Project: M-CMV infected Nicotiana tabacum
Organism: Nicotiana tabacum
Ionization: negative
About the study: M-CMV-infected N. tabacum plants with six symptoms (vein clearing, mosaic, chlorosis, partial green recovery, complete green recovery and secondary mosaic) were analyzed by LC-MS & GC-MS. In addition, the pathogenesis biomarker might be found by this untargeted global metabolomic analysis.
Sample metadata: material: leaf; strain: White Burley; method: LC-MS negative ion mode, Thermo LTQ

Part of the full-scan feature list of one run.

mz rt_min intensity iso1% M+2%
401.2 1.07 1.1e3 - -
215.1 1.07 1.0e3 - -
325.1 1.07 9.8e2 - -
371.1 1.07 9.2e2 - -
311.0 1.07 9.1e2 - -
701.2 1.07 7.3e2 23 22
402.5 1.08 3.9e3 - -
359.1 1.08 3.9e3 22 21
302.9 1.08 3.6e3 - -
210.0 1.08 2.9e3 - -
493.3 1.08 2.5e3 25 -
417.1 1.08 2.4e3 19 -
235.0 1.08 2.4e3 - -
312.1 1.08 2.0e3 - -
567.2 1.08 1.9e3 23 -
459.2 1.08 1.9e3 26 23
331.1 1.08 1.8e3 - -
327.0 1.08 1.6e3 - -
338.2 1.08 1.4e3 21 -
477.3 1.08 1.3e3 25 -
551.2 1.08 1.2e3 36 20
309.1 1.08 1.0e3 - -
251.0 1.08 8.6e2 - -
397.2 1.08 7.5e2 - -
405.1 1.08 4.9e3 16 -
148.2 1.08 3.5e3 - -
268.2 1.08 2.1e3 - -
245.1 1.08 2.1e3 - -
308.1 1.08 1.8e3 - -
202.0 1.08 1.7e3 - -
206.1 1.08 1.3e3 - -
368.8 1.08 1.2e3 - -
218.1 1.08 1.1e3 - -
373.1 1.11 5.5e3 18 8
297.1 1.11 1.6e3 - -
419.0 1.11 1.4e3 18 -
437.2 1.11 1.3e3 19 -
780.3 1.12 1.2e3 32 -
439.2 1.12 8.9e2 36 -
989.1 1.13 3.0e3 45 23
503.2 1.14 1.2e3 - -
605.1 1.15 1.6e3 25 9
393.2 1.15 1.2e3 - -
291.1 1.15 9.5e2 - -
267.1 1.16 3.6e3 - -
330.1 1.16 2.1e3 - -
156.1 1.16 9.1e2 - -
313.0 1.17 3.7e3 21 -
173.1 1.17 3.1e3 9 -
404.1 1.17 2.8e3 - -
172.1 1.17 2.7e3 - -
216.1 1.17 2.6e3 - -
359.1 1.17 1.3e3 - -
303.2 1.17 1.2e3 22 -
261.2 1.17 1.1e3 - -
331.1 1.17 1.1e3 22 -
465.6 1.17 9.7e2 - -
494.8 1.17 9.6e2 25 22
365.1 1.17 7.8e2 - -
246.4 1.18 2.4e3 - -
302.0 1.18 1.9e3 - -
317.8 1.18 1.9e3 - -
437.2 1.18 1.9e3 - -
295.0 1.18 1.6e3 25 -
235.0 1.18 1.2e3 - -
445.2 1.18 1.0e3 - -
260.4 1.18 7.7e2 - -
170.1 1.18 2.6e3 - -
279.3 1.18 2.4e3 - -
358.1 1.18 1.7e3 - -
317.2 1.18 8.9e2 - -
226.0 1.21 1.9e3 - -
326.9 1.21 1.4e3 - -
285.5 1.21 1.4e3 - -
150.1 1.24 5.2e3 - -
242.0 1.25 5.3e3 - -
437.2 1.27 1.5e3 - -
433.1 1.27 1.4e3 - -
383.1 1.27 8.0e2 39 -
327.8 1.28 1.7e3 - -
373.1 1.28 1.2e3 - -
173.1 1.29 4.9e3 9 -
343.0 1.29 1.0e3 - -
216.3 1.29 9.5e2 - -
503.1 1.29 8.1e2 34 -
208.0 1.29 3.3e3 - -
108.0 1.29 1.4e3 - -
467.1 1.29 8.2e2 - -
610.2 1.29 8.1e2 - -
217.1 1.30 5.1e3 - -
170.1 1.32 2.3e3 - -
462.3 1.32 9.1e2 29 -
148.1 1.33 2.8e3 - -
247.1 1.33 2.3e3 - -
353.2 1.33 1.7e3 27 -
611.1 1.33 8.9e2 35 -
500.2 1.34 5.2e3 22 -
142.0 1.34 5.0e3 - -
291.1 1.34 1.8e3 33 -
366.9 1.34 1.3e3 29 23
311.4 1.35 1.2e3 - -
358.2 1.35 1.0e3 - -
385.1 1.35 1.1e3 36 -
311.1 1.35 9.1e2 - -
345.2 1.36 2.9e3 - -
405.1 1.36 1.2e3 - -
234.2 1.36 1.2e3 - -
160.3 1.36 1.0e3 - -
356.3 1.36 1.0e3 - -
509.3 1.36 9.8e2 31 -
470.3 1.36 9.2e2 - -
293.2 1.36 8.4e2 - -
342.7 1.37 4.4e3 - -
743.3 1.37 2.3e3 39 -
305.0 1.37 2.1e3 - -
399.1 1.37 2.1e3 - -
327.0 1.37 1.8e3 - -
525.2 1.37 1.1e3 - -
261.1 1.37 1.1e3 - -
351.0 1.37 9.2e2 - -
299.1 1.37 8.9e2 - -
415.1 1.38 2.1e3 - -
265.0 1.38 7.9e2 - -
350.3 1.38 7.4e2 - -
191.0 1.39 5.9e3 - -
205.1 1.39 2.1e3 - -
267.0 1.39 1.5e3 - -
206.4 1.39 1.1e3 - -
439.2 1.39 1.0e3 46 -
366.2 1.39 1.0e3 - -
381.1 1.39 9.6e2 - -
419.2 1.39 2.8e3 17 -
250.9 1.39 2.7e3 18 -
344.1 1.39 2.1e3 - -
423.2 1.39 1.2e3 - -
367.0 1.39 1.1e3 - -
309.2 1.39 9.7e2 - -
294.1 1.39 8.6e2 - -
513.4 1.39 7.9e2 - -
370.1 1.39 7.3e2 - -
345.2 1.40 1.4e3 - -
201.1 1.41 1.8e3 - -
355.1 1.42 2.3e3 - -
323.2 1.42 1.7e3 - -
359.1 1.42 1.2e3 - -
727.2 1.42 7.4e2 - -
404.0 1.42 7.0e2 - -
437.0 1.43 5.8e3 23 -
254.1 1.43 3.7e3 - -
192.1 1.43 2.9e3 - -
302.1 1.43 1.6e3 - -
277.1 1.43 1.1e3 - -
455.6 1.43 7.3e2 - -
436.5 1.43 1.1e3 - -
337.1 1.43 1.1e3 - -
240.1 1.43 8.8e2 - -
300.1 1.43 8.5e2 - -
196.2 1.43 7.5e2 - -
293.2 1.44 4.7e3 - -
421.1 1.44 3.2e3 - -
284.2 1.44 2.1e3 - -
210.1 1.44 1.7e3 - -
222.1 1.44 1.4e3 - -
382.2 1.44 7.9e2 38 -
869.2 1.45 9.0e2 47 -
308.2 1.45 8.4e2 - -
664.9 1.45 8.0e2 40 -
346.1 1.46 4.8e3 20 -
459.8 1.46 1.9e3 25 -
271.1 1.46 1.7e3 - -
477.2 1.46 1.2e3 24 -
340.2 1.46 7.9e2 - -
216.0 1.47 5.8e3 - -
433.2 1.47 1.6e3 25 24
190.3 1.47 7.1e2 - -
325.2 1.47 2.4e3 25 -
250.1 1.48 4.1e3 - -
309.1 1.48 1.9e3 - -
206.2 1.48 1.8e3 - -
267.1 1.48 1.7e3 - -
154.1 1.48 1.6e3 - -
352.2 1.48 1.5e3 - -
310.3 1.48 8.7e2 - -
86.3 1.48 8.4e2 - -
509.2 1.48 8.3e2 46 -
306.1 1.48 8.0e2 - -
293.1 1.50 3.3e3 - -
500.2 1.50 2.0e3 - -
335.1 1.51 3.8e3 18 -
245.0 1.51 2.7e3 - -
239.1 1.52 2.0e3 - -
257.2 1.52 1.9e3 19 -
323.1 1.52 1.1e3 - -
345.1 1.52 8.6e2 - -
221.0 1.53 1.1e3 - -
296.2 1.53 7.4e2 - -
367.1 1.53 5.5e3 13 -
267.0 1.53 2.2e3 30 -
82.6 1.53 7.6e2 - -
192.8 1.54 4.3e3 - -
501.1 1.54 2.8e3 23 -
343.1 1.55 1.9e3 - -
222.2 1.56 2.5e3 - -
359.2 1.56 1.9e3 - -
382.2 1.56 1.5e3 - -
727.2 1.57 2.6e3 35 -
418.4 1.57 1.8e3 - -
371.0 1.57 1.7e3 - -
377.1 1.57 1.5e3 31 -
423.3 1.57 9.3e2 - -
302.1 1.57 8.9e2 - -
430.9 1.58 3.6e3 34 -
220.1 1.58 1.0e3 - -
469.1 1.58 7.1e2 43 -
971.6 1.58 1.4e3 - -
375.0 1.58 9.1e2 - -
250.9 1.59 5.1e3 17 -
362.0 1.59 3.1e3 40 -
433.2 1.59 2.2e3 43 -
598.9 1.59 2.0e3 - -
454.0 1.59 2.0e3 38 -
335.1 1.59 1.5e3 - -
383.0 1.59 1.2e3 - -
594.9 1.59 7.5e2 - -
339.2 1.59 7.4e2 - -
321.2 1.59 7.1e2 - -
170.0 1.60 4.7e3 - -
176.1 1.60 3.3e3 - -
269.2 1.60 2.0e3 - -
181.0 1.60 1.9e3 - -
172.1 1.60 1.6e3 - -
268.2 1.60 1.3e3 - -
428.0 1.60 8.8e2 - -
490.1 1.60 7.5e2 - -
414.8 1.61 2.1e3 - -
217.2 1.61 1.5e3 - -
437.1 1.61 1.3e3 - -
175.0 1.62 3.3e3 - -
421.1 1.62 1.9e3 29 -
377.1 1.62 1.5e3 - -
88.3 1.63 4.7e3 - -
329.2 1.63 2.9e3 - -
380.2 1.63 2.3e3 - -
549.2 1.63 1.1e3 19 -
290.1 1.63 9.4e2 - -
400.1 1.63 8.2e2 - -
325.1 1.63 1.8e3 - -
666.3 1.63 1.4e3 33 -
379.2 1.63 1.0e3 - -
292.4 1.65 1.0e3 - -
424.2 1.65 9.4e2 - -
367.1 1.66 3.5e3 - -
370.2 1.66 1.6e3 - -
291.2 1.66 1.2e3 - -
206.3 1.66 1.0e3 - -
357.2 1.67 5.8e3 18 9
231.1 1.67 3.9e3 - -
356.0 1.67 1.3e3 - -
587.1 1.67 8.3e2 37 -
154.1 1.68 4.5e3 - -
267.1 1.68 3.3e3 - -
473.3 1.68 2.9e3 26 -
205.1 1.68 1.9e3 - -
266.1 1.68 1.6e3 - -
228.1 1.68 1.4e3 - -
391.1 1.68 1.2e3 - -
236.1 1.68 1.0e3 - -
416.0 1.68 1.8e3 - -
437.0 1.68 1.1e3 - -
301.0 1.69 4.9e3 16 -
369.2 1.69 2.6e3 - -
430.3 1.69 1.4e3 - -
132.2 1.70 2.3e3 - -
384.2 1.70 2.1e3 - -
361.2 1.70 9.3e2 - -
364.2 1.70 9.1e2 - -
300.4 1.70 8.3e2 - -
304.1 1.70 7.6e2 - -
529.2 1.71 4.4e3 32 10
433.2 1.71 2.4e3 43 -
314.2 1.71 1.2e3 - -
571.3 1.71 9.1e2 - -
216.1 1.71 7.3e2 - -
98.2 1.72 2.5e3 - -
393.1 1.72 2.1e3 - -
354.3 1.72 8.7e2 - -
351.0 1.73 2.8e3 - -
328.1 1.73 2.8e3 - -
155.1 1.73 2.4e3 - -
311.1 1.73 2.4e3 - -
100.1 1.73 2.3e3 - -
190.2 1.73 1.1e3 - -
666.3 1.73 2.2e3 35 12
430.9 1.73 1.6e3 27 -
128.1 1.73 9.0e2 - -
358.1 1.74 4.2e3 - -
243.1 1.74 4.1e3 21 -
217.1 1.74 1.6e3 - -
230.9 1.75 3.3e3 - -
429.2 1.75 8.5e2 - -
435.2 1.76 1.0e3 - -
339.2 1.77 3.6e3 21 -
337.2 1.77 8.7e2 - -
515.3 1.77 8.1e2 26 -
263.1 1.78 4.9e3 - -
447.3 1.78 2.5e3 37 -
406.1 1.78 8.9e2 - -
233.1 1.78 2.7e3 - -
379.2 1.78 1.3e3 28 -
346.2 1.79 1.4e3 - -
578.9 1.79 9.7e2 - -
314.1 1.80 2.1e3 - -
350.8 1.80 1.5e3 - -
262.3 1.80 1.2e3 - -
328.6 1.80 7.1e2 - -
317.3 1.81 4.1e3 - -
297.1 1.81 1.2e3 - -
361.2 1.81 1.1e3 - -
258.2 1.81 1.1e3 - -
335.2 1.81 9.8e2 - -
86.2 1.81 7.2e2 - -
385.1 1.82 4.9e3 - -
504.3 1.82 2.4e3 29 -
572.2 1.83 1.2e3 26 -
287.2 1.83 1.6e3 - -
429.1 1.83 1.3e3 - -
452.0 1.84 8.4e2 - -
243.1 1.85 1.3e3 - -
421.1 1.85 1.2e3 32 -
381.2 1.86 3.5e3 - -
401.1 1.86 9.1e2 - -
295.2 1.87 1.7e3 - -
377.1 1.87 9.5e2 - -
207.0 1.88 1.9e3 - -
269.2 1.88 1.8e3 - -
393.1 1.88 8.2e2 - -
433.1 1.88 2.8e3 36 18
504.1 1.88 1.9e3 40 -
405.2 1.88 9.3e2 - -
391.2 1.88 9.2e2 38 -
329.2 1.89 1.3e3 - -
408.1 1.89 8.0e2 - -
239.1 1.90 1.2e3 - -
142.2 1.90 1.1e3 - -
373.2 1.91 4.8e3 28 -
452.3 1.91 3.3e3 22 -
218.0 1.91 3.0e3 - -
382.1 1.91 1.6e3 - -
365.3 1.91 8.3e2 - -
303.2 1.91 8.2e2 - -
384.1 1.91 8.1e2 - -
409.3 1.91 7.8e2 39 -
444.6 1.91 7.5e2 - -
349.2 1.91 7.2e2 - -
256.2 1.92 3.3e3 - -
217.0 1.92 2.8e3 - -
254.5 1.92 2.6e3 - -
451.3 1.92 2.2e3 - -
240.1 1.92 2.0e3 - -
111.1 1.92 1.6e3 - -
359.2 1.92 1.6e3 31 -
244.2 1.92 1.4e3 - -
230.1 1.92 1.3e3 - -
229.1 1.92 1.3e3 - -
289.1 1.92 1.3e3 - -
216.1 1.92 1.0e3 - -
290.1 1.92 9.9e2 - -
555.4 1.92 9.5e2 - -
334.0 1.92 9.3e2 - -
450.2 1.92 8.8e2 - -
274.2 1.92 8.6e2 - -
383.1 1.92 8.5e2 - -
385.2 1.92 8.0e2 - -
552.2 1.92 8.0e2 - -
554.5 1.92 7.0e2 - -
307.2 1.93 4.0e3 18 -
358.2 1.93 3.1e3 - -
265.2 1.93 1.3e3 - -
206.3 1.93 1.2e3 - -
259.2 1.93 1.2e3 - -
215.1 1.93 1.1e3 - -
258.2 1.93 1.0e3 - -
323.2 1.93 8.0e2 - -
192.3 1.93 2.0e3 - -
333.1 1.93 1.1e3 - -
235.1 1.93 1.1e3 - -
306.3 1.93 1.1e3 - -
416.1 1.93 1.0e3 42 -
400.1 1.93 9.2e2 - -
176.1 1.94 5.0e3 - -
245.1 1.94 3.8e3 19 -
398.8 1.94 3.4e3 - -
270.2 1.94 3.3e3 27 15
181.1 1.94 2.1e3 - -
260.0 1.94 1.6e3 - -
210.0 1.94 1.5e3 - -
275.2 1.94 1.3e3 22 -
236.1 1.94 1.1e3 - -
420.9 1.94 1.1e3 - -
261.1 1.94 9.3e2 - -
